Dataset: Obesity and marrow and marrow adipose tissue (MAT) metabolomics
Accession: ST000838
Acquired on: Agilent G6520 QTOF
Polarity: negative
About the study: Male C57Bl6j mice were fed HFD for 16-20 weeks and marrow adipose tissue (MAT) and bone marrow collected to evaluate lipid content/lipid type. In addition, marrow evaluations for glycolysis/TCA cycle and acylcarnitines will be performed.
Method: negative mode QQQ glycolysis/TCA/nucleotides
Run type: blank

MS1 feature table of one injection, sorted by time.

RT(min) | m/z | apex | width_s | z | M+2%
28.55 | 543.287 | 5.4e2 | 16 | - | -
28.57 | 317.096 | 5.7e2 | 17 | - | -
28.58 | 136.892 | 9.0e2 | 44 | - | -
28.58 | 332.142 | 5.5e2 | 14 | - | -
28.58 | 458.222 | 5.5e2 | 11 | - | -
28.60 | 402.999 | 8.9e2 | 39 | - | -
28.60 | 338.899 | 7.9e2 | 59 | - | -
28.60 | 460.234 | 6.7e2 | 17 | - | -
28.60 | 464.274 | 5.7e2 | 19 | - | -
28.63 | 347.090 | 8.4e2 | 117 | - | -
28.63 | 212.931 | 8.0e2 | 65 | - | -
28.63 | 171.137 | 5.9e2 | 14 | - | -
28.63 | 329.922 | 5.6e2 | 9 | - | -
28.65 | 325.186 | 1.2e3 | 35 | - | -
28.65 | 329.096 | 7.6e2 | 28 | - | -
28.65 | 372.137 | 5.4e2 | 39 | - | -
28.66 | 270.908 | 7.8e2 | 6 | - | -
28.66 | 697.348 | 7.4e2 | 10 | - | -
28.66 | 434.298 | 6.9e2 | 38 | - | -
28.68 | 502.269 | 7.7e2 | 8 | - | -
28.68 | 395.869 | 5.8e2 | 27 | - | -
28.68 | 544.307 | 5.5e2 | 7 | - | -
28.70 | 462.274 | 1.2e3 | 9 | - | -
28.70 | 309.105 | 5.6e2 | 6 | - | -
28.70 | 367.892 | 5.5e2 | 13 | - | -
28.71 | 253.017 | 8.1e2 | 15 | - | -
28.71 | 211.935 | 8.0e2 | 16 | - | -
28.71 | 261.060 | 8.0e2 | 12 | - | -
28.71 | 119.027 | 7.7e2 | 8 | - | -
28.71 | 444.974 | 6.6e2 | 31 | - | -
28.73 | 281.253 | 1.1e3 | 12 | - | -
28.73 | 248.046 | 8.9e2 | 110 | - | -
28.73 | 119.023 | 7.4e2 | 20 | - | -
28.73 | 276.052 | 7.1e2 | 48 | - | -
28.73 | 260.924 | 6.4e2 | 20 | - | -
28.73 | 499.273 | 6.1e2 | 5 | - | -
28.75 | 341.032 | 5.8e2 | 15 | - | -
28.75 | 155.946 | 5.7e2 | 11 | - | -
28.76 | 517.284 | 1.0e3 | 19 | - | -
28.76 | 288.068 | 5.7e2 | 4 | - | -
